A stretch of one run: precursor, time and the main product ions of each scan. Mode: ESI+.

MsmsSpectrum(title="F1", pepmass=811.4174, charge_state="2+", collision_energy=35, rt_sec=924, ms2=[(666.079,23),(679.746,32),(680.480,46),(722.595,13),(727.842,8),(736.548,100),(737.390,21),(788.112,16),(1065.413,9),(1066.367,7),(1164.455,19),(1165.483,17),(1221.433,10),(1222.462,10)])

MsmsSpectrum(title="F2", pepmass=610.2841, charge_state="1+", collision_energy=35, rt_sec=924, ms2=[(195.134,18),(236.255,9),(365.231,14),(366.201,5),(368.204,12),(397.199,100),(398.200,27),(436.093,13),(448.158,99),(449.182,22),(577.253,25),(578.339,8)])

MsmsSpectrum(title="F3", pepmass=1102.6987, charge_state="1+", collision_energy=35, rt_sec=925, ms2=[(485.320,17),(486.185,13),(487.327,6),(504.110,6),(607.369,10),(608.245,14),(647.245,14),(648.389,22),(665.185,74),(666.250,100),(892.277,6),(893.369,9),(1044.341,43),(1084.527,26)])

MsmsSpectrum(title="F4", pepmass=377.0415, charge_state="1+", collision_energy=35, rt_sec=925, ms2=[(307.974,56),(308.975,100)])

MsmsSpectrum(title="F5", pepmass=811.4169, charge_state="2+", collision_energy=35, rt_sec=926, ms2=[(665.878,14),(666.530,13),(680.037,68),(680.978,10),(722.645,15),(736.577,100),(737.441,17),(788.074,16),(793.164,7),(1065.396,10),(1164.407,20),(1165.455,16),(1221.449,11),(1222.465,9)])

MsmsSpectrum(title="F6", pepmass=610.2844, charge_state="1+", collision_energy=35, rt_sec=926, ms2=[(174.161,4),(195.136,17),(236.136,10),(365.256,12),(366.283,6),(368.144,11),(397.251,94),(398.342,24),(436.077,13),(448.150,100),(449.188,24),(577.216,22),(578.241,10)])

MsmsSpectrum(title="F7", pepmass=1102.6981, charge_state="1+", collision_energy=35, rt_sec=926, ms2=[(339.225,7),(485.345,13),(486.208,14),(487.032,7),(607.146,11),(608.266,10),(633.274,9),(647.276,20),(648.342,33),(665.194,62),(666.258,100),(989.423,7),(1044.338,42),(1084.518,43)])

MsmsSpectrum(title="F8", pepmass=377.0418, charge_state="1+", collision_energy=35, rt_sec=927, ms2=[(308.022,67),(308.943,100)])

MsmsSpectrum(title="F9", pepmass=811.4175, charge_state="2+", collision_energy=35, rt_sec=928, ms2=[(665.815,12),(666.479,11),(680.086,75),(680.979,14),(722.575,19),(727.748,8),(736.590,100),(737.482,15),(788.074,14),(1065.476,9),(1164.456,22),(1165.519,16),(1221.482,11),(1222.503,10)])

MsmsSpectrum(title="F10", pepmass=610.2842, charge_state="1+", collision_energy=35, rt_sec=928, ms2=[(195.113,17),(236.245,9),(365.220,14),(368.125,12),(397.245,100),(398.223,23),(436.016,13),(448.166,93),(449.174,21),(577.189,24),(578.227,9)])

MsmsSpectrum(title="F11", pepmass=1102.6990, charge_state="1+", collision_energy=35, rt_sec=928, ms2=[(485.242,22),(486.235,33),(607.414,10),(608.366,7),(647.443,24),(648.305,35),(665.243,93),(666.243,100),(892.135,10),(893.405,9),(971.269,12),(1043.477,17),(1044.456,36),(1084.477,47)])

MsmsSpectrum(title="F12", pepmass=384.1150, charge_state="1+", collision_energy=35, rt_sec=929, ms2=[(252.058,100)])

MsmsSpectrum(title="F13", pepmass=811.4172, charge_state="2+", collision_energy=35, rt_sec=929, ms2=[(666.154,22),(680.089,65),(680.927,18),(722.747,15),(736.650,100),(737.419,22),(788.193,18),(793.631,9),(1065.370,8),(1066.425,8),(1164.496,17),(1165.489,20),(1221.494,9),(1222.486,9)])

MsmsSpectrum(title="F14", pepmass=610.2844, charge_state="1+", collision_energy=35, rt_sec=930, ms2=[(195.085,18),(236.252,10),(365.219,14),(366.170,5),(368.162,10),(397.237,100),(398.220,26),(436.113,14),(448.179,98),(449.186,24),(577.215,24),(578.270,7)])

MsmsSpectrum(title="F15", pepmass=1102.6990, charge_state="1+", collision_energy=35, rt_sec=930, ms2=[(485.176,14),(486.130,14),(505.276,7),(607.256,12),(608.172,14),(647.225,17),(648.252,26),(665.209,62),(666.293,100),(746.254,6),(892.462,7),(893.434,8),(1044.365,31),(1084.512,34)])

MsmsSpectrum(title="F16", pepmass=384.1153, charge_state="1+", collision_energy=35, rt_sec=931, ms2=[(252.090,100)])

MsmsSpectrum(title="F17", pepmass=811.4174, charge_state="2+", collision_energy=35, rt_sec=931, ms2=[(666.326,30),(680.185,86),(680.990,19),(722.740,22),(736.739,100),(737.488,30),(788.119,11),(788.786,10),(793.503,12),(1066.398,9),(1164.458,14),(1165.413,19),(1221.572,9),(1222.492,12)])

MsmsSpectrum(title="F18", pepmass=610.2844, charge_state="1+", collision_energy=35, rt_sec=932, ms2=[(195.077,18),(236.249,9),(365.193,14),(366.208,5),(368.185,11),(397.226,98),(398.234,23),(436.135,12),(448.181,100),(449.272,21),(577.199,26),(578.302,8)])

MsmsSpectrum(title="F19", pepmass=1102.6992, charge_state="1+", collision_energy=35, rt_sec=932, ms2=[(391.346,7),(485.144,13),(486.294,22),(487.141,8),(504.907,7),(607.239,11),(608.266,11),(647.253,18),(648.350,23),(665.212,75),(666.332,100),(893.324,7),(1044.325,31),(1084.642,38)])

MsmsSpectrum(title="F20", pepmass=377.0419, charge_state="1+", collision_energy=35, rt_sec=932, ms2=[(307.991,79),(309.057,100)])

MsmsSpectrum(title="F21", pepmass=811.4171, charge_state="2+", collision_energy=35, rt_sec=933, ms2=[(666.338,37),(680.151,72),(680.919,26),(722.959,22),(736.405,36),(737.070,100),(788.173,19),(793.270,15),(1066.363,11),(1164.495,14),(1165.393,36),(1166.432,9),(1221.625,11),(1222.453,17)])

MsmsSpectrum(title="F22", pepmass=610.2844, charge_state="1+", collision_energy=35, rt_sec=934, ms2=[(195.076,17),(236.166,10),(365.265,15),(368.105,13),(397.265,100),(398.281,21),(436.073,13),(448.219,97),(449.216,23),(577.271,25),(578.244,9)])

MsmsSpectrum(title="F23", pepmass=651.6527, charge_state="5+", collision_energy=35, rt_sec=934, ms2=[(279.840,30),(621.786,30),(630.167,34),(633.459,59),(634.165,27),(637.315,100),(638.617,44),(639.287,29),(774.055,31),(778.373,28),(784.178,27),(893.174,31),(898.796,97),(899.670,52)])

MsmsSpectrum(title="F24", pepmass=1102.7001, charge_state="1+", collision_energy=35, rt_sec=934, ms2=[(339.229,10),(340.266,7),(485.296,15),(486.177,24),(487.218,11),(607.249,13),(608.303,15),(647.221,18),(648.361,26),(665.255,87),(666.337,100),(892.307,12),(1044.171,42),(1084.500,33)])

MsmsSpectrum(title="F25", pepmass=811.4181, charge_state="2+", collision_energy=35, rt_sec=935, ms2=[(666.074,27),(679.998,73),(680.929,15),(722.611,16),(736.523,100),(737.490,26),(788.103,17),(793.102,8),(1065.348,9),(1066.409,8),(1164.458,21),(1165.464,13),(1221.481,11),(1222.477,8)])

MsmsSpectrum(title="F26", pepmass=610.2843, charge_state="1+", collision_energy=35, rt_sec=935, ms2=[(195.092,18),(236.161,9),(365.177,14),(366.233,4),(368.152,9),(397.226,99),(398.236,23),(436.121,11),(448.173,100),(449.195,23),(577.222,21),(578.310,9)])

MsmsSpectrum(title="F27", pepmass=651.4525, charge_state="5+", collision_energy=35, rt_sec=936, ms2=[(633.573,38),(636.905,53),(637.609,40),(638.622,52),(639.500,22),(769.640,22),(774.432,23),(777.518,28),(778.647,25),(783.876,23),(784.605,36),(788.818,26),(898.843,100),(899.807,43)])

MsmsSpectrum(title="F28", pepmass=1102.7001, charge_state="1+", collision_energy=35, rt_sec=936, ms2=[(339.165,10),(485.359,22),(486.255,23),(607.150,11),(608.188,12),(647.319,19),(648.362,23),(665.203,65),(666.305,100),(891.998,8),(892.639,7),(893.345,9),(1044.294,44),(1084.596,39)])

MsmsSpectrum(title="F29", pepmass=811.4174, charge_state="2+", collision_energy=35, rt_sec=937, ms2=[(666.067,23),(679.669,27),(680.475,57),(722.613,20),(727.921,7),(736.564,100),(737.376,22),(788.507,15),(793.161,7),(1065.379,9),(1164.473,15),(1165.455,18),(1221.447,9),(1222.438,10)])

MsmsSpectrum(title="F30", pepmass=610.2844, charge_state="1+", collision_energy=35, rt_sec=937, ms2=[(195.110,19),(236.140,9),(365.197,13),(366.201,6),(368.176,12),(397.190,100),(398.292,26),(436.086,14),(448.197,97),(449.269,25),(577.197,23),(578.332,10)])

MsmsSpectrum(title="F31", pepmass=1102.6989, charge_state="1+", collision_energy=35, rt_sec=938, ms2=[(339.096,6),(391.259,9),(485.549,15),(486.417,19),(607.345,14),(608.388,18),(647.052,19),(648.252,37),(665.248,82),(666.318,100),(746.370,6),(891.379,6),(1044.232,29),(1084.506,36)])

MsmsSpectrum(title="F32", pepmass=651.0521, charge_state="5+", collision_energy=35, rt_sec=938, ms2=[(624.463,22),(628.319,22),(633.436,54),(635.494,19),(637.217,89),(638.712,48),(777.216,17),(778.218,17),(795.909,17),(884.204,16),(893.424,18),(898.995,100),(899.773,31),(956.376,19)])

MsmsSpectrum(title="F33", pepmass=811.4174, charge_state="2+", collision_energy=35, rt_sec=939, ms2=[(666.087,23),(680.072,88),(681.039,14),(722.269,9),(722.982,14),(727.648,8),(736.543,100),(737.447,22),(788.060,15),(1065.361,11),(1164.471,18),(1165.417,18),(1221.427,10),(1222.439,10)])

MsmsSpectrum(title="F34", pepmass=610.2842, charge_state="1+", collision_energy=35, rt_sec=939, ms2=[(195.198,18),(236.166,10),(365.246,13),(368.203,11),(397.176,96),(398.326,22),(436.129,11),(448.141,100),(449.146,23),(577.192,23),(578.283,9)])

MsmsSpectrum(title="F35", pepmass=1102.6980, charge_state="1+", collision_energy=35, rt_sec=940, ms2=[(339.174,7),(485.454,11),(486.376,12),(487.238,9),(504.258,10),(607.346,7),(608.339,11),(647.147,16),(648.166,31),(665.230,72),(666.311,100),(893.235,9),(1044.134,30),(1084.529,35)])

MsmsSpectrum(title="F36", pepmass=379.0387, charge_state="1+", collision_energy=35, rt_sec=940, ms2=[(309.914,56),(310.890,100)])

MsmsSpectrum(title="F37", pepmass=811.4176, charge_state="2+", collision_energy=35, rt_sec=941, ms2=[(665.744,10),(666.495,17),(680.049,62),(680.909,18),(722.643,18),(736.552,100),(737.405,24),(788.065,16),(793.223,7),(1066.308,8),(1164.466,19),(1165.449,15),(1221.452,10),(1222.428,10)])

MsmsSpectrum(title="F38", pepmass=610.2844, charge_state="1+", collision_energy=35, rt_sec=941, ms2=[(195.186,17),(236.184,8),(365.237,14),(366.302,5),(368.156,10),(397.211,100),(398.232,23),(436.101,14),(448.171,96),(449.187,22),(577.197,23),(578.268,8)])

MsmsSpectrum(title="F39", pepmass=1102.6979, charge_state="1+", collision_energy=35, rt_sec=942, ms2=[(485.342,21),(486.186,24),(504.899,10),(607.355,7),(608.271,8),(633.290,7),(647.430,23),(648.292,27),(665.164,62),(666.240,100),(892.557,8),(893.496,9),(1044.369,34),(1084.410,37)])

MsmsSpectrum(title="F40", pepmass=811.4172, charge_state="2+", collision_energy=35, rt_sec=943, ms2=[(666.061,26),(679.759,35),(680.454,47),(722.588,17),(736.559,100),(737.422,27),(788.113,17),(793.105,8),(1065.403,8),(1066.414,8),(1164.439,16),(1165.451,15),(1221.434,11),(1222.465,9)])

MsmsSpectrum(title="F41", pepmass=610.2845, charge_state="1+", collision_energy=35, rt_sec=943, ms2=[(195.123,16),(236.143,9),(365.233,15),(366.190,5),(368.201,10),(397.225,99),(398.289,22),(436.073,14),(448.189,100),(449.268,19),(577.204,24),(578.258,7)])

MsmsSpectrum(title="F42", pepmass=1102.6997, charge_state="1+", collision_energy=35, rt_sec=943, ms2=[(339.255,9),(485.394,18),(486.182,18),(487.155,6),(607.307,7),(608.308,8),(647.233,19),(648.325,29),(665.218,70),(666.162,100),(892.382,8),(893.418,10),(1044.357,35),(1084.486,38)])

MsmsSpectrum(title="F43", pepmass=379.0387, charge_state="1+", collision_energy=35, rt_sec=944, ms2=[(309.968,100),(310.966,98)])

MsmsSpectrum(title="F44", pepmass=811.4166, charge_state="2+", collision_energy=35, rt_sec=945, ms2=[(666.121,24),(679.824,45),(680.446,47),(722.684,19),(727.608,7),(736.554,100),(737.425,25),(788.322,21),(793.559,8),(1065.381,8),(1164.496,23),(1165.521,19),(1221.421,9),(1222.456,13)])

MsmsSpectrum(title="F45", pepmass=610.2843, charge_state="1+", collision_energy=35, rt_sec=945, ms2=[(195.076,17),(236.146,9),(365.182,13),(366.308,5),(368.150,12),(397.211,96),(398.228,26),(436.124,13),(448.151,100),(449.220,26),(577.171,23),(578.219,9)])

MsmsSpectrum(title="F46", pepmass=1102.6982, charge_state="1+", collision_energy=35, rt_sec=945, ms2=[(391.389,6),(485.238,17),(486.268,23),(514.213,6),(607.360,9),(608.457,9),(647.224,14),(648.190,33),(665.204,61),(666.333,100),(892.376,9),(893.360,13),(1044.315,32),(1084.605,27)])

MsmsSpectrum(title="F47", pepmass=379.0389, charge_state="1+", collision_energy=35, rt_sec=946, ms2=[(309.909,83),(310.915,100)])

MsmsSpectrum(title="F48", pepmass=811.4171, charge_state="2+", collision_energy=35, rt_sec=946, ms2=[(665.807,18),(666.477,22),(680.053,83),(680.912,20),(722.636,26),(727.726,10),(736.271,54),(736.958,100),(788.100,19),(1065.416,13),(1164.457,21),(1165.464,22),(1221.392,13),(1222.457,10)])

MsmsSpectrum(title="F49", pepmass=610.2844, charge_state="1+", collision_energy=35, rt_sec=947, ms2=[(195.089,17),(236.117,9),(365.227,13),(366.275,5),(368.123,12),(397.185,97),(398.179,24),(436.207,11),(448.195,100),(449.178,22),(577.210,22),(578.297,8)])

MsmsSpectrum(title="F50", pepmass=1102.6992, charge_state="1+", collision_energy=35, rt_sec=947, ms2=[(485.338,18),(486.309,15),(487.318,7),(607.336,11),(608.393,8),(647.168,13),(648.311,27),(665.272,81),(666.269,100),(892.298,6),(893.269,10),(971.486,7),(1044.429,27),(1084.475,33)])

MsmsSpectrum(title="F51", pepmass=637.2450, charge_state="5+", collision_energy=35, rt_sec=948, ms2=[(599.284,33),(617.652,25),(621.354,30),(622.573,29),(624.642,72),(738.560,38),(749.209,32),(756.666,36),(770.622,39),(792.111,25),(869.726,27),(875.011,68),(875.759,100),(932.729,36)])

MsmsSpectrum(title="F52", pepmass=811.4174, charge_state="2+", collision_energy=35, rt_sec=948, ms2=[(666.109,22),(680.063,82),(680.932,18),(722.598,19),(736.608,100),(737.388,28),(788.459,16),(1065.431,7),(1066.375,8),(1164.453,17),(1165.419,21),(1166.458,7),(1221.488,12),(1222.470,12)])

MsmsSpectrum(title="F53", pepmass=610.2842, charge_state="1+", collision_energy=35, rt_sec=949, ms2=[(195.158,16),(236.164,9),(365.258,14),(366.313,5),(368.161,11),(397.211,92),(398.242,22),(436.130,13),(448.198,100),(449.226,19),(577.195,24),(578.268,8)])

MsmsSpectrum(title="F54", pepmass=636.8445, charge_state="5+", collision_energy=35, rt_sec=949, ms2=[(608.274,21),(617.320,25),(618.609,23),(622.946,43),(624.680,77),(738.624,26),(745.222,29),(764.159,28),(766.510,43),(770.433,23),(771.182,39),(869.277,33),(875.159,100),(875.974,66)])

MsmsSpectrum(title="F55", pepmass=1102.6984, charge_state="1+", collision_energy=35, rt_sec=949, ms2=[(485.428,18),(486.395,8),(607.206,6),(608.238,10),(647.238,16),(648.299,21),(665.194,60),(666.293,100),(746.354,8),(892.630,6),(893.378,10),(971.474,6),(1044.347,27),(1084.526,30)])

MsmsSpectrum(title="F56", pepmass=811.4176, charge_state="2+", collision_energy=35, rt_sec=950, ms2=[(666.075,33),(680.020,100),(680.916,20),(722.582,21),(727.816,9),(736.241,63),(736.961,98),(788.429,14),(793.195,10),(1065.387,14),(1164.469,27),(1165.450,18),(1221.483,13),(1222.520,13)])

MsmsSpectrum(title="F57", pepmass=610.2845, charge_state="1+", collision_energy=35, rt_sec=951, ms2=[(195.099,18),(236.168,9),(365.224,13),(368.148,11),(397.184,100),(398.214,21),(436.088,13),(448.156,98),(449.149,22),(577.176,24),(578.190,9)])

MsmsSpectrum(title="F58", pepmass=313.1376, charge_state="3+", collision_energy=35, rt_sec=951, ms2=[(286.323,9),(291.824,6),(298.024,7),(387.861,12),(410.832,18),(419.810,100)])

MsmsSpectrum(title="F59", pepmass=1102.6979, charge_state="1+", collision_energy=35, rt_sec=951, ms2=[(485.330,17),(486.237,20),(487.334,8),(607.315,12),(608.326,8),(647.356,15),(648.321,23),(665.233,86),(666.329,100),(892.430,14),(893.456,8),(989.381,9),(1044.196,38),(1084.630,48)])

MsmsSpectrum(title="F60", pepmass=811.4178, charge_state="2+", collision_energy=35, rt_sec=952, ms2=[(665.995,21),(680.051,67),(680.934,13),(723.004,11),(736.599,100),(737.438,17),(788.016,15),(793.401,9),(1065.412,9),(1066.405,8),(1164.451,18),(1165.435,15),(1221.390,8),(1222.485,12)])

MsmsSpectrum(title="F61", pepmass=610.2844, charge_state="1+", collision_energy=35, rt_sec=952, ms2=[(195.148,17),(236.150,8),(365.208,14),(366.236,6),(368.240,10),(397.190,96),(398.301,24),(436.125,11),(448.146,100),(449.136,22),(577.188,23),(578.217,9)])

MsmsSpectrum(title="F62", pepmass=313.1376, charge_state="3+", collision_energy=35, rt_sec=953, ms2=[(286.348,9),(291.892,7),(297.909,6),(303.960,4),(387.871,14),(401.888,4),(410.634,13),(411.288,5),(419.777,100)])

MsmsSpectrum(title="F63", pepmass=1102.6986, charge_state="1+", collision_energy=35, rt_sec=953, ms2=[(339.246,8),(485.301,20),(486.208,23),(599.224,9),(608.278,12),(647.282,18),(648.290,31),(665.216,69),(666.188,100),(892.196,13),(893.327,18),(1043.696,8),(1044.361,40),(1084.411,41)])

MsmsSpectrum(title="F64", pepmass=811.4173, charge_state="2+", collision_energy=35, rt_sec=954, ms2=[(666.085,24),(680.035,65),(680.924,15),(722.570,19),(736.544,100),(737.354,20),(787.842,10),(788.590,12),(792.972,7),(1065.399,9),(1164.478,21),(1165.470,15),(1221.478,11),(1222.442,7)])

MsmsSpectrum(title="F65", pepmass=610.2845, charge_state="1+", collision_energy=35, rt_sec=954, ms2=[(195.126,19),(236.226,10),(365.218,13),(366.198,5),(368.150,10),(397.209,96),(398.320,25),(436.083,14),(448.161,100),(449.205,25),(577.193,27),(578.320,10),(592.184,4)])

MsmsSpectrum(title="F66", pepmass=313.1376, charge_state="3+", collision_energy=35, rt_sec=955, ms2=[(286.288,6),(291.962,6),(297.972,9),(303.914,7),(387.869,11),(401.868,8),(410.848,24),(419.851,100)])

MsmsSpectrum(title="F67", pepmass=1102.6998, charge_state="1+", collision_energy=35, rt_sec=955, ms2=[(485.340,14),(486.274,13),(514.270,8),(607.246,11),(608.226,10),(647.261,18),(648.351,24),(665.168,62),(666.190,100),(893.130,8),(989.436,9),(1043.660,7),(1044.401,28),(1084.435,35)])

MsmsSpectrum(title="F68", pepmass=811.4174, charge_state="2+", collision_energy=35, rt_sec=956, ms2=[(666.082,23),(679.729,36),(680.440,45),(722.634,19),(728.022,6),(736.536,100),(737.458,17),(787.752,7),(788.567,14),(1065.332,9),(1164.424,19),(1165.443,14),(1221.449,10),(1222.425,8)])

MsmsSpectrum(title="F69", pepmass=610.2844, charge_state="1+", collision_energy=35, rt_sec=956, ms2=[(195.063,17),(236.232,9),(365.212,15),(366.203,5),(368.110,11),(397.176,95),(398.206,26),(436.158,11),(448.145,100),(449.236,26),(577.179,22),(578.172,9)])

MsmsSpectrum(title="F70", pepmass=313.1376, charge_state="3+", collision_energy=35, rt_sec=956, ms2=[(286.308,6),(292.066,5),(297.889,9),(303.990,6),(387.664,5),(388.343,5),(401.890,10),(410.839,21),(419.778,100)])

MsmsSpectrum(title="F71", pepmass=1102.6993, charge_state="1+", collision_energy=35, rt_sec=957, ms2=[(485.045,13),(486.102,23),(487.290,8),(504.129,9),(608.507,9),(647.260,17),(648.243,27),(665.187,75),(666.206,100),(892.182,8),(893.302,7),(989.428,9),(1044.392,38),(1084.472,40)])

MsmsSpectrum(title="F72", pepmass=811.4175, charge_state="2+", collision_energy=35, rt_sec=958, ms2=[(665.744,14),(666.502,13),(679.978,73),(680.836,13),(722.559,25),(727.523,7),(736.538,100),(737.359,24),(788.072,14),(1065.401,8),(1164.470,18),(1165.491,14),(1221.535,12),(1222.567,9)])

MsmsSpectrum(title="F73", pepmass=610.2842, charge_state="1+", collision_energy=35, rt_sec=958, ms2=[(195.114,18),(236.188,10),(365.213,14),(366.207,5),(368.170,11),(397.239,98),(398.214,25),(436.141,13),(448.155,100),(449.162,24),(577.184,24),(578.244,9)])

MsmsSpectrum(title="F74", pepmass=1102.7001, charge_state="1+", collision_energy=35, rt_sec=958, ms2=[(339.309,7),(485.273,16),(486.187,17),(608.417,7),(633.361,9),(647.272,26),(648.144,24),(665.252,70),(666.278,100),(892.328,9),(893.213,11),(1043.886,14),(1044.505,18),(1084.316,36)])

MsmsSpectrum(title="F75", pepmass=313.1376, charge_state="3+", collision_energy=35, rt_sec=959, ms2=[(286.318,9),(291.958,5),(297.989,9),(303.926,9),(387.914,13),(401.807,6),(410.863,22),(419.820,100)])

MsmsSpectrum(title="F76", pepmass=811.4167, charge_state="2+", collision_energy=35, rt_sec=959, ms2=[(666.062,28),(680.051,63),(680.924,15),(722.731,22),(727.953,7),(736.563,100),(737.398,23),(788.475,17),(1065.335,8),(1066.380,8),(1164.380,19),(1165.416,16),(1221.490,9),(1222.419,10)])

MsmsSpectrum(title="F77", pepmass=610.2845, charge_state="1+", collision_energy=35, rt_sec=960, ms2=[(195.087,19),(236.150,10),(365.222,13),(366.219,5),(368.103,11),(397.135,92),(398.187,27),(436.123,14),(448.175,100),(449.296,26),(577.265,24),(578.252,10),(592.210,4)])

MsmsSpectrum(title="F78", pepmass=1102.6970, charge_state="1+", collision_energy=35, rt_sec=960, ms2=[(339.084,8),(485.230,12),(486.290,20),(505.266,7),(599.197,7),(607.320,10),(608.207,15),(647.220,21),(648.377,23),(665.229,75),(666.193,100),(892.455,9),(1044.279,27),(1084.559,32)])

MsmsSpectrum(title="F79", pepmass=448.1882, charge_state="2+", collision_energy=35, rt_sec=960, ms2=[(136.201,14),(253.165,12),(300.144,5),(358.144,4),(389.620,46),(394.702,10),(403.554,100),(439.127,19),(502.311,4),(586.297,9),(643.270,95),(806.181,76)])

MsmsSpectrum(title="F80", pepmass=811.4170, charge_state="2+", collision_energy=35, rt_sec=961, ms2=[(666.176,21),(680.121,69),(680.905,16),(722.707,15),(727.952,8),(736.607,100),(737.382,27),(788.109,14),(793.440,8),(1065.364,8),(1066.417,8),(1164.437,16),(1165.504,19),(1222.363,11)])

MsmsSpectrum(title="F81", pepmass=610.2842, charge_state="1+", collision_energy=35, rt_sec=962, ms2=[(195.122,19),(236.151,10),(365.227,14),(366.271,5),(368.205,10),(397.252,96),(398.228,25),(436.035,12),(448.153,100),(449.167,22),(577.226,22),(578.212,8)])

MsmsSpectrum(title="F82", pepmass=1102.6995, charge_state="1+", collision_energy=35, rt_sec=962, ms2=[(339.153,9),(485.232,15),(486.135,24),(608.211,14),(647.188,24),(648.203,27),(665.249,87),(666.219,100),(892.170,16),(893.328,11),(971.340,8),(989.200,8),(1044.347,42),(1084.636,41)])

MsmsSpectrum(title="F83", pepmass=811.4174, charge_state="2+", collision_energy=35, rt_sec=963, ms2=[(665.722,10),(666.490,17),(680.090,69),(680.913,19),(723.102,18),(736.623,100),(737.416,24),(788.139,15),(793.577,12),(1066.363,11),(1164.469,15),(1165.459,20),(1221.655,9),(1222.494,11)])

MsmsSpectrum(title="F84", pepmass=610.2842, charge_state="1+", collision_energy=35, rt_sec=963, ms2=[(195.116,19),(236.185,10),(365.178,14),(366.307,5),(368.221,12),(397.210,100),(398.226,24),(436.154,13),(448.160,100),(449.154,23),(577.220,23),(578.234,9)])

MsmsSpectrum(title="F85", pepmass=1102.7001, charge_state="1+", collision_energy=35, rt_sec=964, ms2=[(339.053,10),(485.325,9),(486.229,21),(607.245,13),(608.371,13),(647.310,16),(648.294,27),(665.085,57),(666.279,100),(892.287,9),(893.332,10),(1044.196,30),(1083.896,7),(1084.524,25)])

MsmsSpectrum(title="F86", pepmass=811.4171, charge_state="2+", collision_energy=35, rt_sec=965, ms2=[(666.123,26),(680.094,69),(680.926,23),(723.044,14),(727.711,10),(736.608,100),(737.377,24),(788.112,12),(793.405,9),(1065.412,9),(1164.526,16),(1165.508,17),(1221.446,9),(1222.551,11)])

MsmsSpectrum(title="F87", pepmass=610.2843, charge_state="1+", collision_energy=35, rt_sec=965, ms2=[(195.044,20),(236.208,10),(365.274,13),(366.211,5),(368.215,11),(397.209,100),(398.266,27),(436.015,15),(448.131,98),(449.217,24),(577.183,24),(578.179,9)])

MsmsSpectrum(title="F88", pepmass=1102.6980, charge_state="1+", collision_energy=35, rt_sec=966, ms2=[(339.173,12),(485.200,14),(486.266,15),(607.432,14),(608.433,8),(647.226,27),(648.283,26),(665.222,65),(666.193,100),(746.174,6),(875.106,6),(893.387,9),(1044.413,29),(1084.495,36)])

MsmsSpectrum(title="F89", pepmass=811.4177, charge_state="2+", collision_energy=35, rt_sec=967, ms2=[(666.140,24),(680.042,62),(680.892,16),(722.659,20),(727.669,6),(736.572,100),(737.405,26),(788.105,17),(1065.435,8),(1066.418,8),(1164.522,17),(1165.565,22),(1221.448,10),(1222.522,10)])

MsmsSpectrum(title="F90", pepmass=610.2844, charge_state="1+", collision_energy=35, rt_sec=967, ms2=[(195.129,18),(236.184,8),(365.237,14),(366.249,5),(368.169,11),(397.224,95),(398.219,25),(436.156,12),(448.189,100),(449.197,20),(577.191,22),(578.235,9)])

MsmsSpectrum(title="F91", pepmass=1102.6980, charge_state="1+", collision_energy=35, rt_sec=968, ms2=[(485.234,9),(486.296,14),(504.296,6),(607.320,5),(608.328,10),(647.213,15),(648.357,22),(665.249,60),(666.300,100),(892.225,9),(893.324,9),(989.401,6),(1044.421,22),(1084.492,28)])

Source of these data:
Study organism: Spinacia oleracea
MS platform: LTQ-FT (Thermo Fisher Scientific)
Run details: organism: Spinacia oleracea; treatment: no film; tissue: leaf; cultivar: Nihon
